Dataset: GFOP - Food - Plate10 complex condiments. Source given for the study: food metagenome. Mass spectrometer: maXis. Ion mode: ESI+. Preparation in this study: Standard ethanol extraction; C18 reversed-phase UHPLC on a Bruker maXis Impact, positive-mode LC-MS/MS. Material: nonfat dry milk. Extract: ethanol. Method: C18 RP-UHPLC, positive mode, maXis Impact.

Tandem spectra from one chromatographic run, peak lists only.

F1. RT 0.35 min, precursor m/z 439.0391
96.9233 (0.18), 194.9454 (0.05), 196.1006 (0.05), 216.1305 (0.05), 221.0161 (0.15), 244.0804 (0.09), 244.1169 (0.05), 262.1280 (0.11), 280.0906 (0.14), 296.0681 (0.05), 365.1061 (1.00), 366.1100 (0.12), 381.0806 (0.13), 382.0811 (0.05)

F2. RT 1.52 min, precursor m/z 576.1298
105.0337 (0.10), 180.0676 (0.08), 192.0365 (0.11), 193.0358 (0.03), 210.0465 (0.20), 211.0479 (0.08), 218.0124 (0.13), 224.0348 (0.04), 228.0546 (0.20), 236.0253 (0.25), 237.0275 (0.04), 254.0345 (1.00), 255.0373 (0.09), 256.0372 (0.03), 272.0451 (0.33), 273.0493 (0.04), 327.1022 (0.24), 328.0876 (0.03), 345.1163 (0.21), 346.1120 (0.04), 353.0816 (0.05), 358.0611 (0.06), 371.0926 (0.12), 383.0703 (0.06), 397.0714 (0.31), 397.1691 (0.03), 398.0788 (0.07), 415.0800 (0.90), 416.0828 (0.22), 417.0801 (0.04), 433.0929 (0.06), 453.0157 (0.03), 471.0403 (0.03), 510.0481 (0.06)

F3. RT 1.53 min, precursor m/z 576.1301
105.0355 (0.13), 174.0194 (0.03), 180.0639 (0.05), 192.0333 (0.19), 210.0442 (0.21), 218.0141 (0.11), 224.0338 (0.04), 228.0560 (0.21), 229.0572 (0.05), 236.0231 (0.31), 237.0291 (0.03), 254.0348 (1.00), 255.0375 (0.11), 256.0360 (0.03), 272.0447 (0.39), 273.0497 (0.05), 309.0922 (0.03), 327.1035 (0.25), 328.1079 (0.05), 345.1139 (0.25), 346.1123 (0.06), 353.0825 (0.05), 358.0674 (0.06), 371.0922 (0.13), 372.0899 (0.03), 383.0810 (0.06), 397.0722 (0.33), 398.0754 (0.11), 415.0827 (0.88), 416.0872 (0.17), 417.0710 (0.03), 433.0856 (0.03), 510.0521 (0.05), 528.0596 (0.03)

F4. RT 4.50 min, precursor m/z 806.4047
120.0790 (0.05), 141.1022 (0.17), 169.0966 (0.23), 185.0393 (0.05), 199.1108 (0.09), 217.1322 (0.05), 227.1036 (0.47), 228.1092 (0.08), 245.1321 (0.10), 265.1562 (0.11), 298.1565 (0.12), 316.1695 (0.13), 326.1734 (0.59), 327.1699 (0.05), 374.1699 (0.14), 413.2245 (0.04), 445.2461 (0.04), 473.2431 (0.08), 491.2501 (0.78), 492.2516 (0.15), 493.2589 (0.06), 542.2626 (0.12), 544.2714 (0.04), 613.3367 (0.08), 638.3089 (0.08), 639.3231 (0.04), 641.3303 (0.18), 642.3350 (0.07), 644.0115 (0.06), 736.3673 (0.05), 806.4072 (1.00)

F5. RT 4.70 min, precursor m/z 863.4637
147.0775 (0.17), 201.1248 (0.18), 212.1021 (0.05), 227.1067 (0.05), 244.1311 (1.00), 245.1335 (0.18), 281.1213 (0.04), 299.1363 (0.07), 300.1926 (0.15), 337.2272 (0.05), 365.2157 (0.10), 366.2175 (0.04), 412.2212 (0.04), 577.3017 (0.03), 609.3421 (0.04), 610.3408 (0.03), 655.3388 (0.04), 679.3827 (0.04), 776.4273 (0.06)

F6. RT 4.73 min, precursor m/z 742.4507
127.0888 (0.18), 155.0822 (0.57), 183.1493 (0.57), 184.1549 (0.08), 211.1456 (0.88), 212.1497 (0.09), 227.1765 (0.11), 231.1724 (0.39), 245.1293 (0.13), 274.1599 (0.09), 284.1376 (0.22), 296.2239 (0.08), 302.1525 (0.27), 303.1596 (0.08), 324.2311 (0.34), 325.2284 (0.11), 358.2119 (0.08), 370.2168 (0.11), 371.2094 (0.13), 399.2046 (0.32), 400.2077 (0.08), 441.3099 (1.00), 442.3071 (0.30), 443.3135 (0.08), 483.2990 (0.06), 484.2944 (0.40), 512.2849 (0.42), 513.2935 (0.10), 514.3015 (0.07), 588.3666 (0.08), 597.3773 (0.26), 622.0255 (0.07), 625.3719 (0.47), 626.3669 (0.18), 627.3842 (0.07), 742.4486 (0.60)

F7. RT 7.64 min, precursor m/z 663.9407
89.0606 (0.04), 133.0876 (0.10), 177.1142 (0.06), 184.0737 (0.23), 487.2847 (0.03), 540.0078 (0.04), 558.0191 (0.04), 621.9548 (0.05), 622.0289 (1.00), 623.0318 (0.13)

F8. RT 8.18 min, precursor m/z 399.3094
175.0165 (0.10), 231.0773 (0.05), 399.3093 (1.00)

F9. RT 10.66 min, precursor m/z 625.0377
393.9713 (0.02), 475.9943 (0.02), 477.9893 (0.04), 540.0062 (0.11), 558.0173 (0.04), 622.0290 (1.00), 623.0317 (0.17)

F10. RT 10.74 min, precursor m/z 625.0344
475.9935 (0.02), 477.9893 (0.04), 540.0059 (0.10), 558.0172 (0.04), 622.0290 (1.00), 623.0320 (0.17)

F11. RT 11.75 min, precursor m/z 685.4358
685.4358 (1.00)

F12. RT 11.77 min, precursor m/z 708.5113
383.1328 (0.02), 439.2059 (0.13), 440.2081 (0.04), 495.2675 (0.61), 496.2699 (0.22), 497.2747 (0.04), 551.3277 (0.78), 552.3339 (0.30), 553.3376 (0.06), 607.2398 (0.03), 607.3920 (1.00), 608.3972 (0.56), 609.4003 (0.10), 663.4526 (0.97), 664.4573 (0.47), 665.4580 (0.11), 666.4622 (0.02), 708.5110 (0.05)

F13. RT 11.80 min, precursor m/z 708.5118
439.2039 (0.12), 440.2043 (0.04), 495.2676 (0.66), 496.2703 (0.26), 497.2753 (0.04), 551.3297 (1.00), 552.3345 (0.36), 553.3387 (0.04), 607.3912 (0.87), 608.3961 (0.32), 609.3915 (0.07), 663.4552 (0.76), 664.4579 (0.38), 665.4585 (0.08), 666.4607 (0.03), 705.4753 (0.02), 708.5096 (0.03)

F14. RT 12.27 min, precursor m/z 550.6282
550.6286 (1.00)

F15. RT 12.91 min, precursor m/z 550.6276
298.3447 (0.03), 550.6298 (1.00)

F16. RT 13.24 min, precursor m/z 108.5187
57.9373 (0.89), 72.9400 (0.25), 88.0059 (0.50), 90.9483 (0.54), 92.9518 (0.37), 97.0105 (0.91), 99.9491 (1.00), 101.9474 (0.30), 106.0167 (0.79)

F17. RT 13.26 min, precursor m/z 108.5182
57.9381 (0.17), 72.9385 (0.16), 87.0043 (0.17), 90.9493 (0.29), 96.0119 (0.16), 97.0106 (0.28), 99.9484 (1.00), 100.9459 (0.13)
